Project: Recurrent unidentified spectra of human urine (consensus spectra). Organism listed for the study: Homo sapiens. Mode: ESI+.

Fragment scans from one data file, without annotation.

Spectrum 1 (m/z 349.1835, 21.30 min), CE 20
mz,intensity
160.9526,2
161.1326,8
166.0855,3
223.0601,2
264.0871,8
303.0681,10
321.0771,3
331.0631,9
331.1881,3
349.1816,100

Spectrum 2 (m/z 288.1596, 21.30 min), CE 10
mz,intensity
203.0704,4
288.1596,100

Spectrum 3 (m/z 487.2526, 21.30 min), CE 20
mz,intensity
115.0961,2
263.0255,1
281.0374,2
299.1177,2
311.2200,100
371.1088,2
442.6821,2
464.2008,2
464.2390,2
487.2531,28

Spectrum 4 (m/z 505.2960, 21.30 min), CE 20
mz,intensity
162.1127,20
163.1160,6
204.0873,7
251.1288,18
283.1910,10
311.2013,7
329.1714,6
329.2110,46
330.2082,13
505.2923,100

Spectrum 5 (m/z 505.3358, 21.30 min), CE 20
mz,intensity
178.2278,3
182.9755,2
230.2009,2
276.1434,2
329.1721,3
399.0540,3
419.0705,3
456.9330,2
459.0692,3
505.3358,100

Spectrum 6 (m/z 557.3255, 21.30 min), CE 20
mz,intensity
127.1112,3
130.0856,8
164.0371,4
335.2214,23
363.3040,8
380.2790,5
381.1671,3
381.3150,23
382.3182,4
557.3247,100

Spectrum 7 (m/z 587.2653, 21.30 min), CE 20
mz,intensity
214.9870,7
435.2064,11
463.2016,44
477.2168,9
481.2127,7
505.2113,37
523.2222,51
541.2332,100
546.2395,7
564.2490,27

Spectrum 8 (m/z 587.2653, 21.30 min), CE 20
mz,intensity
199.1334,6
435.2059,12
449.2199,7
463.2009,41
477.2146,7
505.2109,32
523.2220,62
541.2326,100
546.2393,12
564.2495,21

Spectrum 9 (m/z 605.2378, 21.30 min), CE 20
mz,intensity
301.1550,61
447.2414,13
449.1851,8
477.1796,15
523.1846,94
541.1950,100
545.2429,7
564.2067,30
564.2504,15
582.2614,8

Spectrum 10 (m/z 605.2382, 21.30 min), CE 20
mz,intensity
301.1552,100
420.8662,8
429.2330,7
447.2422,26
489.2533,11
523.1843,55
541.1954,46
564.2103,27
564.2510,17
582.2614,12

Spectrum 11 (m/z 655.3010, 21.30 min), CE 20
mz,intensity
189.0434,13
207.0541,19
249.0650,34
261.0645,17
263.0438,79
305.0542,38
323.0657,20
347.0648,17
365.0754,34
655.2983,100

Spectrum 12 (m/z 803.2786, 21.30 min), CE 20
mz,intensity
303.0907,7
330.9974,6
333.1014,13
361.0965,100
379.1072,12
403.1064,20
421.1176,86
439.1287,9
451.2173,9
477.1072,8

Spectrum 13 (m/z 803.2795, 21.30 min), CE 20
mz,intensity
333.1013,29
348.1499,15
361.0960,48
391.0184,14
403.1057,8
421.1172,100
436.1666,10
439.1273,9
451.2155,12
469.2261,12

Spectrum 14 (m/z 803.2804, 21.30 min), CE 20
mz,intensity
330.9985,8
333.1024,18
361.0968,100
379.1076,12
391.0193,11
403.1085,14
421.1183,90
439.1295,11
451.2180,14
469.2271,13

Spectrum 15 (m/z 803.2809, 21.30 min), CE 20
mz,intensity
317.1069,6
333.1029,8
361.0968,100
379.1072,9
403.1080,12
421.1180,72
451.2181,12
469.2290,8
477.1100,7
533.4854,6

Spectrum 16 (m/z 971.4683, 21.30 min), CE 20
mz,intensity
391.0185,17
463.1997,25
489.2451,22
505.2112,93
523.2218,100
541.2324,68
565.2324,61
579.2109,53
621.2220,42
681.2437,24

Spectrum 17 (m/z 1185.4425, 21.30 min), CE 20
mz,intensity
330.9975,5
359.1170,4
361.0963,65
379.1064,11
391.0186,11
403.1062,11
421.1174,100
439.1280,9
451.2155,19
469.2262,14

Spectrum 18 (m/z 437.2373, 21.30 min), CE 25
mz,intensity
63.9141,3
179.1131,3
261.1247,4
279.0330,5
321.0430,6
356.4225,4
378.1100,3
383.3472,4
385.9554,4
437.2369,100

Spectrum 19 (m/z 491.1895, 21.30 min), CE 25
mz,intensity
172.9431,13
195.9590,29
199.0214,22
255.2118,12
409.1374,11
427.1470,75
445.1575,100
450.1610,20
468.1731,17
473.2970,20

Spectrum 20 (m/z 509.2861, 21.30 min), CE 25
mz,intensity
61.0399,31
114.0662,10
213.9693,10
255.2108,20
273.2221,9
333.2052,73
333.2411,100
347.1531,9
351.1483,12
431.2427,34

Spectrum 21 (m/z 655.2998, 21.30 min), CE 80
mz,intensity
56.9649,100
100.9909,16
119.0017,59
137.0122,24
142.0171,7
143.0011,7
145.0173,9
161.0122,10
163.0276,44
189.0432,8

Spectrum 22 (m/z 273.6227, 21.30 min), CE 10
mz,intensity
196.1122,32
232.9973,31
249.9573,11
255.1753,11
255.2109,100
256.2147,20
262.1139,30
267.9296,12
268.9115,36
269.1058,18

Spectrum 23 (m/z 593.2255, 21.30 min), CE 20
mz,intensity
161.1327,25
226.1116,19
305.1226,18
314.1278,100
335.1425,17
365.1599,12
384.1338,9
393.1386,31
402.1442,68
421.1167,9

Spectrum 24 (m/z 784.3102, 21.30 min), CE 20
mz,intensity
161.1327,45
162.1360,5
207.1378,5
314.1275,5
361.0956,10
365.1602,50
366.1635,7
393.1388,22
402.1440,100
421.1176,19

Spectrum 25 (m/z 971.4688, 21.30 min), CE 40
mz,intensity
205.0024,27
232.9972,40
417.1953,100
419.2113,33
435.2060,89
437.2218,27
453.2168,31
458.2217,34
463.2006,42
477.2166,57

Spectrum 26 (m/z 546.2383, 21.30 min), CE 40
mz,intensity
144.9811,28
158.9968,17
162.9917,22
186.9917,17
389.2004,13
407.2108,19
417.1953,31
419.2110,30
435.2059,100
463.2010,20

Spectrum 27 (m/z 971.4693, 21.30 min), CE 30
mz,intensity
330.9979,37
349.0078,20
419.2105,34
435.2054,33
445.1909,20
463.2020,75
487.2025,18
505.2120,100
523.2230,49
541.2334,31

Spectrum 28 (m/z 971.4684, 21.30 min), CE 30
mz,intensity
330.9972,31
349.0084,16
419.2109,28
435.2063,31
463.2008,69
487.2012,17
505.2113,100
523.2221,48
541.2330,27
565.2327,15

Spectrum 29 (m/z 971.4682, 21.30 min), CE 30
mz,intensity
232.9974,22
330.9979,32
419.2112,36
435.2067,34
445.1906,23
463.2011,75
505.2115,100
523.2224,56
541.2334,40
565.2332,21

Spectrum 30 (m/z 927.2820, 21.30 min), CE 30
mz,intensity
263.0960,29
281.1067,100
299.1170,25
304.1223,6
325.0966,50
343.1071,27
367.1074,8
487.2378,40
531.2270,20
575.2166,13

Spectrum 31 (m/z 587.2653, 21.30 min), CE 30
mz,intensity
186.9917,15
417.1968,18
419.2117,19
435.2059,49
445.1922,16
463.2017,100
481.2116,19
505.2125,17
523.2225,12
541.2330,34

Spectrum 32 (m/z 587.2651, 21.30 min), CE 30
mz,intensity
178.2283,14
186.9917,14
214.9864,17
419.2107,14
435.2059,54
445.1916,15
463.2009,100
505.2125,21
523.2225,17
541.2335,18

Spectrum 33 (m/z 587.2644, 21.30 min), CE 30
mz,intensity
186.9916,14
232.9979,16
419.2113,14
435.2065,60
445.1906,19
463.2012,100
481.2123,20
505.2119,25
523.2231,14
541.2308,20

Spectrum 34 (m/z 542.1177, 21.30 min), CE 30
mz,intensity
176.9697,24
243.1597,11
281.0688,100
282.0763,20
299.0793,42
323.0794,30
348.2914,13
365.2664,13
366.1640,11
385.0804,52

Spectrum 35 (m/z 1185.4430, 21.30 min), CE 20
mz,intensity
333.1013,4
359.1171,6
361.0963,80
379.1069,10
391.0189,10
403.1069,10
421.1174,100
439.1280,10
451.2159,18
469.2267,12

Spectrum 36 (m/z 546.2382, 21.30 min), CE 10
mz,intensity
463.2009,10
505.0961,2
505.2116,25
523.2218,59
541.2324,100
546.2375,38

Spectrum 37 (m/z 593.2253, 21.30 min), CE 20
mz,intensity
161.1327,13
211.0624,4
226.1116,26
299.0784,4
305.1225,10
314.1278,100
361.0963,4
393.1386,11
402.1439,47
421.1175,5

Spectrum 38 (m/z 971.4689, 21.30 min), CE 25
mz,intensity
417.1952,24
435.2058,20
445.1903,21
463.2011,53
477.2165,45
505.2114,91
523.2221,100
541.2325,68
565.2330,31
579.2117,37

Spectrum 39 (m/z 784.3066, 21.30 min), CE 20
mz,intensity
161.1327,50
301.1434,3
314.1277,5
329.1386,3
361.0961,15
365.1598,55
366.1632,7
393.1385,18
402.1439,100
421.1173,18

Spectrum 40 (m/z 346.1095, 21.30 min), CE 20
mz,intensity
216.0349,12
234.0453,4
236.0612,9
238.0767,20
260.0951,3
261.0927,100
281.1067,11
299.1172,10
305.1060,7
323.1157,14

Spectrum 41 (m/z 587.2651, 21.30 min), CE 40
mz,intensity
144.9810,12
158.9967,12
162.9915,12
186.9918,19
407.2118,20
417.1955,28
419.2110,25
435.2062,100
453.2164,14
463.2011,42

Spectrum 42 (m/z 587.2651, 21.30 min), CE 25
mz,intensity
232.9965,14
435.2057,34
445.1902,11
463.2008,100
477.2167,9
481.2116,20
486.2169,12
505.2113,41
523.2222,34
541.2327,59

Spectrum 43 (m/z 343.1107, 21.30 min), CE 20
mz,intensity
85.0286,10
215.0519,59
217.0674,6
233.0625,27
235.0782,69
256.0787,8
258.0941,49
279.0680,100
302.0841,19
320.0946,27

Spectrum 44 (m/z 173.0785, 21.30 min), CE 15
mz,intensity
173.0785,100

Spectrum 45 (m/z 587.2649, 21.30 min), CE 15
mz,intensity
358.2840,2
463.2006,8
467.1542,1
505.2116,15
523.2226,49
541.2328,100
546.2383,41
559.2432,1
564.2490,89
587.2645,5

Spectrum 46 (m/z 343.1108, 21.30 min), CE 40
mz,intensity
85.0286,15
86.0320,2
175.0206,2
191.0155,10
193.0312,4
213.0363,4
215.0519,100
231.0467,2
233.0626,6
241.0425,13

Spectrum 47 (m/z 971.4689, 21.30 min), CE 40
mz,intensity
186.9918,30
214.9868,33
232.9972,34
389.2005,26
417.1954,88
419.2111,83
435.2062,100
463.2009,69
505.2115,75
523.2222,27

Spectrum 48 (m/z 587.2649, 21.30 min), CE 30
mz,intensity
186.9910,12
214.9862,13
232.9967,16
435.2057,53
445.1895,16
463.2008,100
481.2107,16
505.2120,21
523.2225,14
541.2341,12

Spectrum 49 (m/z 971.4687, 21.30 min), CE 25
mz,intensity
330.9977,13
435.2061,15
445.1908,16
463.2002,40
477.2171,37
505.2107,80
523.2217,100
541.2337,60
565.2322,20
579.2115,36

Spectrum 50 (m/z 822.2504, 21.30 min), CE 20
mz,intensity
161.1327,9
305.0684,22
306.0662,69
336.0769,28
366.0878,14
378.0873,25
380.0669,48
422.0777,23
439.0899,20
440.0886,100

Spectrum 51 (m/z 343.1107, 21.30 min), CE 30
mz,intensity
85.0286,20
86.0319,3
213.0361,3
215.0518,100
233.0624,26
235.0780,17
241.0423,13
256.0785,5
258.0941,2
279.0679,8

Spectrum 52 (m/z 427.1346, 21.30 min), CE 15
mz,intensity
161.1326,3
165.0910,1
178.9930,2
209.1175,2
221.0034,9
251.1019,100
251.1272,7
251.1981,2
409.1492,4
427.1340,21

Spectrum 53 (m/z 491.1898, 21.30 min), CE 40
mz,intensity
154.9325,25
172.9430,90
190.9537,54
195.9592,26
329.1788,18
347.1900,46
365.2002,24
409.1362,37
427.1467,100
445.1576,94

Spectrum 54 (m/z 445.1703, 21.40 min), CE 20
mz,intensity
209.1158,25
235.1679,3
251.1265,100
252.1299,9
269.1372,13
347.0769,3
348.1763,3
381.0528,3
399.0643,5
404.0513,6

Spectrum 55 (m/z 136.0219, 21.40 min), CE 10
mz,intensity
136.0219,100
136.0482,1
136.0623,1
136.0760,3

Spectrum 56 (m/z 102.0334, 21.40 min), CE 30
mz,intensity
56.9652,9
60.0447,1
61.0399,100
79.0179,3
88.0230,2

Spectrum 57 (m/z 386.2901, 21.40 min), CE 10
mz,intensity
86.9857,1
160.0607,1
203.1853,1
273.9170,1
309.8471,2
340.9832,2
345.1357,2
363.1486,1
368.1907,2
386.2891,100

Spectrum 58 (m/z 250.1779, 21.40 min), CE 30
mz,intensity
58.0653,100
164.0046,8
166.0016,14
189.9715,17
198.0241,8
199.0247,22
207.9819,9
224.9272,14
227.0206,11
250.1779,70

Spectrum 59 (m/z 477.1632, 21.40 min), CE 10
mz,intensity
167.0517,6
191.0514,6
283.1215,7
284.1298,6
343.1422,8
403.1632,6
448.3752,6
455.7310,6
460.2843,17
477.1629,100

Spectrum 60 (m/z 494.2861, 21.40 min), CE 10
mz,intensity
52.9288,1
98.9736,1
103.9420,1
175.8932,1
210.1389,1
335.9297,1
371.8246,1
451.9532,1
479.0061,1
494.2852,100

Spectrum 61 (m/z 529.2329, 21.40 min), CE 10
mz,intensity
76.9456,1
200.8882,1
260.9909,1
294.0320,1
353.2001,1
360.8180,1
391.8547,1
488.2708,6
506.2793,49
529.2328,100

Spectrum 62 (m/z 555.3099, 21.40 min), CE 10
mz,intensity
58.9613,1
114.0771,1
202.8817,1
208.0203,1
311.8568,1
473.2255,1
477.2650,1
512.8774,1
534.7793,1
555.3085,100

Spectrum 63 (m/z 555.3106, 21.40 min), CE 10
mz,intensity
69.9579,4
141.9897,5
178.2277,17
320.7690,6
325.2528,6
343.2627,32
361.2736,43
363.1709,5
397.0988,6
555.3102,100

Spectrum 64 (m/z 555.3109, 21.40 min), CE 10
mz,intensity
127.0673,4
182.1866,4
183.9858,4
293.7535,4
303.9574,4
343.2632,34
361.2735,35
379.2830,4
426.9366,4
555.3105,100

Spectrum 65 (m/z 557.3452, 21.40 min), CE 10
mz,intensity
61.0396,17
133.8470,5
148.0831,5
178.2290,7
237.0719,8
285.2577,100
303.2683,14
327.3214,5
454.3769,5
549.6720,5

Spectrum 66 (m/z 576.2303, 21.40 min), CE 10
mz,intensity
114.0662,3
141.0187,3
161.1329,10
207.1384,4
365.1604,100
366.1638,4
402.1442,7
403.1485,6
541.1927,5
576.2325,10

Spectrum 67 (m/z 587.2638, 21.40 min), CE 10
mz,intensity
114.0654,4
357.2785,59
358.2815,8
375.2890,21
523.2210,14
533.3104,5
541.2315,21
546.2373,61
564.2478,100
587.2642,7

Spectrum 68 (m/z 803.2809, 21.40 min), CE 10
mz,intensity
361.0967,10
421.1176,100
436.1667,12
509.1335,13
524.1829,24
555.1390,16
597.1497,30
612.1989,29
612.7018,13
627.2492,20

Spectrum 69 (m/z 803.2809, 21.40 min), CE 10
mz,intensity
178.2272,9
361.0956,19
403.1062,7
421.1175,100
439.1277,10
477.1075,11
495.1168,16
537.1291,8
555.1395,15
597.1488,11

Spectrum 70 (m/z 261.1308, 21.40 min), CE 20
mz,intensity
261.1310,100

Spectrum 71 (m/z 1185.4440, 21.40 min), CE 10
mz,intensity
174.8274,3
391.0184,16
405.1519,4
416.4106,3
421.1174,90
439.1284,4
451.2174,6
571.3820,3
597.1496,61
627.2480,100

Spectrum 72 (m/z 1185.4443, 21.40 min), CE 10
mz,intensity
114.9104,8
178.2284,12
405.1532,16
421.1180,84
439.1291,9
555.1392,11
597.1504,100
612.1983,8
627.2491,91
803.2836,18

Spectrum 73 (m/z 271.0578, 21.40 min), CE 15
mz,intensity
217.1204,1
235.1307,1
271.0578,100

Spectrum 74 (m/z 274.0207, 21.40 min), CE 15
mz,intensity
98.9750,39
116.9853,20
172.9740,23
190.9846,100
195.1364,39
213.1467,34
219.1360,25
220.1394,21
232.9949,27
237.1464,27

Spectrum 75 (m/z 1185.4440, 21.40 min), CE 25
mz,intensity
323.1172,9
330.9974,6
333.1014,14
359.1175,8
361.0964,100
379.1070,10
403.1076,12
421.1175,31
451.2163,22
469.2269,13

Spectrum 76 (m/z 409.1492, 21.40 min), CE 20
mz,intensity
85.0281,4
141.0179,6
209.1171,87
210.1204,8
251.1277,51
252.1311,6
323.1489,3
367.1388,58
368.1423,8
409.1495,100

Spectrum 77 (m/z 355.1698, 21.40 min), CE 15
mz,intensity
83.0854,3
162.9984,4
181.0086,1
199.0196,49
217.0299,7
234.1908,1
291.1563,1
308.8972,3
331.9130,3
355.1697,100

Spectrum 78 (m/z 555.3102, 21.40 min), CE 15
mz,intensity
56.9718,3
159.0911,3
224.9058,3
288.2100,3
325.2523,4
335.7096,3
343.2636,27
361.2730,14
460.4810,3
555.3093,100

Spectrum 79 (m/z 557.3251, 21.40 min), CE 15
mz,intensity
60.0793,5
83.9965,6
190.2397,6
231.9738,4
244.0417,4
292.7356,6
378.0359,5
521.1270,8
522.1243,6
557.3247,100

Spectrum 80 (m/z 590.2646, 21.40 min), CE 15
mz,intensity
80.0953,7
414.2989,7
472.8954,7
489.2155,8
507.2270,19
549.2385,19
567.2483,100
572.3211,21
585.2594,14
590.2641,10

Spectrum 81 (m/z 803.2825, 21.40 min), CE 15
mz,intensity
317.1057,3
361.0961,47
379.1065,4
403.1060,14
421.1170,100
439.1268,13
477.1073,13
495.1179,11
609.2336,4
792.0810,3

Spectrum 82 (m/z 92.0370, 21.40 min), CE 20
mz,intensity
52.0181,5
56.9649,14
59.9301,6
61.0396,6
65.0387,25
68.0076,18
77.0129,33
78.0108,4
86.0181,9
89.0021,100

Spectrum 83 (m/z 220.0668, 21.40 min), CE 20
mz,intensity
84.9598,49
90.0550,94
126.0437,95
155.9334,100
179.0140,79
195.0113,66
196.9742,58
196.9997,49
197.0099,64
197.0266,99

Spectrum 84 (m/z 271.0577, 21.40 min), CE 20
mz,intensity
81.0699,1
153.0170,1
217.1205,1
235.1311,1
253.1927,1
271.0579,100

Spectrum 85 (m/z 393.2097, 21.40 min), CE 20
mz,intensity
78.0222,2
121.8375,2
175.2124,2
267.1727,5
352.1427,2
357.2413,4
368.7345,2
375.2692,3
388.8542,2
393.2076,100

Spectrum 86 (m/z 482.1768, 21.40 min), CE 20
mz,intensity
112.0933,1
208.0062,2
212.0806,2
253.1958,3
271.2062,7
334.8755,1
363.0938,1
382.9267,2
390.0292,1
482.1766,100

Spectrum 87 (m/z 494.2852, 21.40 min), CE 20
mz,intensity
94.1207,4
106.9360,4
146.9972,3
214.7730,3
226.1484,4
318.0841,4
318.2115,5
412.0131,4
443.3076,4
494.2856,100

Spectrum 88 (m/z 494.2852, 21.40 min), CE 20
mz,intensity
133.0860,4
152.8820,3
164.2094,2
174.1848,3
178.2142,4
194.2219,3
305.1740,3
318.2114,6
423.9925,3
494.2852,100

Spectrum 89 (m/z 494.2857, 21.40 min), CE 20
mz,intensity
89.0594,2
152.9609,2
171.9018,2
178.2257,4
216.7535,2
287.9877,2
317.2075,2
464.8434,2
486.0121,2
494.2856,100

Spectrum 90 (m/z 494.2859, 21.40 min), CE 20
mz,intensity
78.0651,1
127.1030,1
128.1631,1
140.9163,1
144.1902,1
318.2129,2
370.1141,1
494.2855,100

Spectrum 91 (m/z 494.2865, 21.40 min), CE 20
mz,intensity
68.9782,2
113.1521,2
178.2253,3
279.3507,2
291.8382,2
318.2107,3
358.4284,2
417.8483,2
432.3099,2
494.2852,100

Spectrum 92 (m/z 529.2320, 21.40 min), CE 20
mz,intensity
71.0613,2
196.2359,2
244.0322,2
257.2263,18
269.9804,2
353.2000,59
353.3023,6
371.2105,8
394.2264,3
529.2322,100

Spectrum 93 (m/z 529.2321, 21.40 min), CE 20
mz,intensity
257.2262,8
317.2489,3
318.2513,2
353.1996,50
353.2299,3
353.2661,2
353.3042,2
371.2104,6
394.2265,2
529.2322,100

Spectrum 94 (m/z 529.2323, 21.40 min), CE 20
mz,intensity
178.2262,3
250.1775,1
353.2001,43
371.2103,8
394.2253,2
488.2661,5
506.2791,21
511.2212,1
511.3066,1
529.2322,100

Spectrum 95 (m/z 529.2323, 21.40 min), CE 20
mz,intensity
250.1780,4
335.1533,2
353.2000,26
371.2101,6
394.2283,2
488.2292,2
488.2679,19
506.2792,100
524.2889,4
529.2327,48

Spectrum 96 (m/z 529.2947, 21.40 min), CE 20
mz,intensity
250.1775,2
335.2596,2
353.1996,34
371.2103,6
379.9497,2
488.2293,3
488.2687,20
506.2790,100
524.2885,3
529.2960,7

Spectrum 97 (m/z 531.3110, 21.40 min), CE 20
mz,intensity
62.9037,2
132.9656,2
133.0862,3
164.0378,2
253.2368,2
298.8787,2
309.2067,12
316.0270,2
354.2656,2
531.3112,100

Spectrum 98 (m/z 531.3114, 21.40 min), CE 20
mz,intensity
54.0116,1
133.0863,2
164.0374,2
236.1069,1
246.0378,1
309.2065,8
354.2654,1
423.3360,1
453.9160,1
531.3109,100

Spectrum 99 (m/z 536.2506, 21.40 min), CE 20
mz,intensity
64.9163,2
178.2264,3
180.9386,2
285.2182,2
299.0621,8
360.2173,100
375.7892,2
415.0380,3
503.1100,2
536.2530,6

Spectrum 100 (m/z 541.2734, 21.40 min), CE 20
mz,intensity
89.0597,3
221.1132,2
356.3996,2
365.2305,3
365.2646,2
390.0838,2
398.2068,2
448.7733,2
457.1843,2
541.2748,100

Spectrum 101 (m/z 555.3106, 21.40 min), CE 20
mz,intensity
130.0500,3
207.2539,3
298.8319,2
333.2069,13
343.2632,17
361.2729,4
379.2457,5
379.2818,5
424.9656,2
555.3096,100

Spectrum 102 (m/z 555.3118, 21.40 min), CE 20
mz,intensity
53.0373,3
133.1005,3
160.0118,3
202.9290,3
333.2059,11
343.2634,9
379.2474,4
495.4871,3
510.3070,3
555.3107,100

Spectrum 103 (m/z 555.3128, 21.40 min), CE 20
mz,intensity
178.2264,5
180.8792,3
187.9133,3
228.2470,4
263.1070,4
333.2074,15
335.9683,4
343.2638,11
358.2048,3
555.3107,100

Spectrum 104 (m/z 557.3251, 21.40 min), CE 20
mz,intensity
57.0890,2
110.0847,2
130.0497,7
133.0859,4
303.7104,3
362.6952,3
436.0631,3
476.8159,3
557.3259,100

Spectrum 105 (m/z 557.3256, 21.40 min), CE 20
mz,intensity
130.0498,10
173.0783,8
192.8765,4
266.2049,4
285.2574,7
318.2148,5
373.9305,4
381.2039,5
399.6611,4
557.3254,100

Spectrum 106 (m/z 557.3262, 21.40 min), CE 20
mz,intensity
87.9511,7
130.0505,9
133.0864,9
151.1900,6
174.9106,6
259.0494,6
346.2248,5
490.7864,6
499.8746,6
557.3270,100

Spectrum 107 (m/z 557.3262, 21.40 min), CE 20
mz,intensity
89.0600,4
106.0683,4
130.0502,8
149.0441,4
154.0989,4
177.1130,4
260.1259,4
350.0607,4
382.1984,4
557.3271,100

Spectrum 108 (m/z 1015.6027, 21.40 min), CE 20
mz,intensity
94.8902,3
192.2124,3
199.0214,40
367.6508,3
464.5526,3
476.9666,3
519.2930,100
520.5912,3
563.4113,3
918.7502,3

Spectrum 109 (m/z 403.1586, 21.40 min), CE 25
mz,intensity
227.1259,100
341.0908,3
403.1588,11

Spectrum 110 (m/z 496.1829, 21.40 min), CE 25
mz,intensity
203.0708,100
320.1498,16
496.1820,1

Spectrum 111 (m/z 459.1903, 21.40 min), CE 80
mz,intensity
56.9649,100
84.9597,12
98.9752,15
116.9858,16
119.9766,5
130.9326,5
158.9271,6
187.2344,5
265.1477,7
301.8894,5

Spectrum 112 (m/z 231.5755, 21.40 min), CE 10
mz,intensity
161.1326,21
189.9718,53
190.0460,7
190.9863,6
207.9823,46
208.0567,6
208.9548,8
211.0621,41
220.0674,100
229.0728,16

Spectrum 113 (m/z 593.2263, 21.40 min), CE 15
mz,intensity
161.1330,4
178.2288,4
314.1280,32
365.1597,3
393.1389,10
402.1442,100
421.1172,3
421.3747,3
422.6569,10
484.7695,3

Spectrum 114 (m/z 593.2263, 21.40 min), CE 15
mz,intensity
90.9916,4
161.1327,4
243.2369,4
293.9734,4
314.1279,31
335.1435,8
360.0152,4
393.1375,6
402.1440,100
422.6581,8

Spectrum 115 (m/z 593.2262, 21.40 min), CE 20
mz,intensity
161.1329,18
226.1117,20
290.0731,4
305.1231,8
314.1280,100
361.0973,8
365.1595,6
393.1392,14
402.1443,38
421.1175,6

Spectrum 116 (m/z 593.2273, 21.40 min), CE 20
mz,intensity
161.1327,44
178.2284,11
226.1115,21
299.0783,11
305.1221,15
314.1277,100
361.0961,17
365.1596,17
393.1388,16
402.1438,62

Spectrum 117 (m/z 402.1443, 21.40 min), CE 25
mz,intensity
161.1329,100
162.1362,11
281.1066,7
287.0961,17
299.1168,5
305.1067,20
314.1282,11
361.0967,64
365.1605,10
379.1073,7

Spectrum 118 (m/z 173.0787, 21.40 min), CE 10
mz,intensity
131.9301,1
132.0039,1
149.9407,2
150.0144,1
173.0787,100
